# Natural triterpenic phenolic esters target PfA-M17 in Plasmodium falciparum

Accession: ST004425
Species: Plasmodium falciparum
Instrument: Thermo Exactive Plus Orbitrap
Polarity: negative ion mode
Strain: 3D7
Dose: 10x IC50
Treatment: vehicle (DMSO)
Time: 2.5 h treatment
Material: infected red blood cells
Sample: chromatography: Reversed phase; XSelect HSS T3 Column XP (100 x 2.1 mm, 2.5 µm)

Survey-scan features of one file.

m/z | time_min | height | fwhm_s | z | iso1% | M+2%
342.229 | 19.32 | 1.6e8 | 4 | 1 | 20 | 2
282.208 | 19.32 | 5.7e7 | 6 | 1 | 16 | 1
318.184 | 19.32 | 1.9e7 | 7 | 1 | 18 | 32
593.418 | 19.32 | 1.2e7 | 4 | 1 | 38 | 7
565.423 | 19.32 | 6.2e6 | 4 | 1 | 32 | -
370.260 | 19.32 | 6.0e6 | 6 | 1 | 23 | -
525.391 | 19.33 | 2.7e7 | 4 | 1 | 31 | 5
595.397 | 19.34 | 2.1e7 | 6 | 1 | 35 | 4
539.407 | 19.34 | 1.3e7 | 4 | 1 | 33 | 5
509.360 | 19.34 | 1.3e7 | 6 | 1 | 27 | 4
597.413 | 19.34 | 6.6e6 | 4 | 1 | 36 | 6
256.192 | 19.35 | 1.5e7 | 8 | 1 | 15 | -
312.182 | 19.36 | 4.2e7 | 20 | 1 | 18 | 1
326.234 | 19.37 | 1.1e7 | 5 | - | - | -
320.208 | 19.38 | 9.0e6 | 6 | - | - | -
342.246 | 19.38 | 8.7e6 | 2 | 1 | 13 | -
276.161 | 19.38 | 5.6e6 | 4 | 1 | 19 | -
341.245 | 19.40 | 7.0e7 | 4 | 1 | 20 | 2
360.240 | 19.40 | 3.9e7 | 5 | 1 | 20 | 2
281.224 | 19.40 | 1.6e7 | 5 | 1 | 18 | -
254.176 | 19.40 | 5.4e6 | 5 | 1 | 17 | -
265.229 | 19.41 | 1.0e7 | 4 | 1 | 17 | -
380.245 | 19.41 | 7.3e6 | 6 | 1 | 22 | -
609.522 | 19.43 | 7.3e6 | 5 | 1 | 36 | 5
297.219 | 19.43 | 5.4e6 | 7 | 1 | 17 | -
300.218 | 19.43 | 1.1e7 | 7 | 1 | 18 | -
388.324 | 19.44 | 2.5e7 | 6 | 1 | 21 | 3
653.621 | 19.44 | 1.5e7 | 4 | 1 | 45 | 10
387.328 | 19.44 | 6.2e6 | 5 | 1 | 16 | 85
326.307 | 19.45 | 2.5e8 | 4 | 1 | 22 | 2
650.476 | 19.46 | 9.7e6 | 5 | 1 | 41 | 4
367.260 | 19.47 | 2.7e8 | 4 | 1 | 22 | 2
735.528 | 19.47 | 1.5e7 | 3 | 1 | 48 | 10
252.161 | 19.47 | 9.4e6 | 4 | 1 | 15 | -
667.502 | 19.47 | 4.9e6 | 5 | 1 | 38 | 8
395.292 | 19.48 | 1.1e7 | 6 | 1 | 25 | -
326.235 | 19.51 | 2.4e7 | 8 | 1 | 20 | -
399.323 | 19.51 | 9.5e6 | 12 | 1 | 25 | -
330.229 | 19.51 | 5.8e6 | 16 | 1 | 20 | -
677.486 | 19.52 | 2.0e7 | 3 | 1 | 41 | 9
383.256 | 19.52 | 1.1e7 | 6 | 1 | 21 | -
295.203 | 19.52 | 5.0e6 | 6 | 1 | 17 | -
309.219 | 19.54 | 2.7e7 | 5 | 1 | 19 | 1
369.240 | 19.54 | 2.4e7 | 5 | 1 | 20 | 4
324.219 | 19.54 | 9.0e6 | 6 | 1 | 20 | -
345.195 | 19.55 | 6.8e6 | 6 | 1 | 18 | 35
394.260 | 19.57 | 5.6e7 | 4 | 1 | 25 | 3
608.429 | 19.57 | 1.0e7 | 3 | 1 | 35 | 6
299.234 | 19.58 | 1.9e7 | 21 | 1 | 17 | -
310.203 | 19.58 | 1.0e7 | 4 | 1 | 20 | -
334.239 | 19.58 | 7.9e6 | 5 | 1 | 19 | -
298.203 | 19.58 | 6.2e7 | 6 | 1 | 18 | 1
578.418 | 19.58 | 7.3e6 | 4 | 1 | 33 | -
350.234 | 19.58 | 5.0e6 | 4 | 1 | 21 | -
256.192 | 19.59 | 1.7e7 | 4 | 1 | 15 | -
394.307 | 19.59 | 5.0e6 | 6 | 1 | 24 | -
268.192 | 19.62 | 1.4e8 | 4 | 1 | 16 | 1
537.392 | 19.62 | 1.1e7 | 4 | 1 | 34 | 5
275.187 | 19.63 | 7.6e6 | 5 | 1 | 16 | -
337.287 | 19.63 | 6.4e6 | 5 | 1 | 21 | -
549.392 | 19.63 | 5.5e6 | 4 | 1 | 33 | -
563.407 | 19.64 | 1.5e7 | 4 | 1 | 33 | 6
551.407 | 19.64 | 1.2e7 | 4 | 1 | 35 | 6
280.192 | 19.65 | 3.6e7 | 6 | 1 | 17 | 3
340.213 | 19.65 | 8.3e6 | 6 | 1 | 19 | 12
251.153 | 19.65 | 5.4e6 | 4 | 1 | 17 | -
354.229 | 19.66 | 1.0e8 | 4 | 1 | 22 | 2
359.255 | 19.66 | 1.4e7 | 10 | 1 | 20 | -
282.207 | 19.67 | 1.6e8 | 4 | 1 | 17 | 1
342.229 | 19.67 | 1.6e8 | 4 | 1 | 20 | 2
328.213 | 19.67 | 1.1e7 | 7 | 1 | 19 | -
409.344 | 19.67 | 8.8e6 | 5 | 1 | 26 | -
318.184 | 19.67 | 5.8e6 | 5 | 1 | 18 | 31
266.213 | 19.69 | 2.7e7 | 4 | 1 | 17 | 1
609.522 | 19.69 | 2.4e7 | 4 | 1 | 39 | 7
621.522 | 19.69 | 1.5e7 | 4 | 1 | 42 | 8
326.307 | 19.71 | 2.4e8 | 4 | 1 | 22 | 2
388.324 | 19.71 | 3.0e7 | 6 | 1 | 22 | 2
653.621 | 19.71 | 1.1e7 | 4 | 1 | 45 | 10
387.328 | 19.71 | 7.2e6 | 5 | - | - | -
437.339 | 19.72 | 1.6e7 | 5 | 1 | 28 | 4
453.370 | 19.74 | 8.7e6 | 6 | 1 | 28 | 4
254.213 | 19.75 | 9.9e6 | 4 | 1 | 15 | -
381.276 | 19.77 | 1.8e7 | 5 | 1 | 22 | 2
439.318 | 19.77 | 9.4e6 | 6 | 1 | 25 | 3
475.365 | 19.77 | 6.3e6 | 5 | 1 | 29 | 7
341.245 | 19.78 | 1.9e7 | 5 | 1 | 20 | -
385.271 | 19.81 | 7.0e6 | 7 | - | - | -
270.208 | 19.83 | 1.1e7 | 8 | 1 | 17 | -
351.266 | 19.83 | 7.9e6 | 9 | 1 | 20 | -
438.359 | 19.83 | 6.5e6 | 6 | 1 | 27 | 4
332.245 | 19.84 | 8.5e6 | 4 | 1 | 18 | -
344.245 | 19.85 | 1.5e7 | 11 | 1 | 19 | 3
316.249 | 19.85 | 8.4e6 | 6 | 1 | 19 | -
394.260 | 19.86 | 7.1e7 | 4 | 1 | 24 | 3
312.219 | 19.86 | 4.1e7 | 8 | 1 | 18 | 1
355.261 | 19.88 | 6.3e6 | 9 | 1 | 21 | -
360.240 | 19.89 | 7.9e7 | 5 | 1 | 20 | 2
411.287 | 19.91 | 1.3e7 | 6 | 1 | 25 | 2
531.402 | 19.92 | 5.3e6 | 3 | 1 | 32 | -
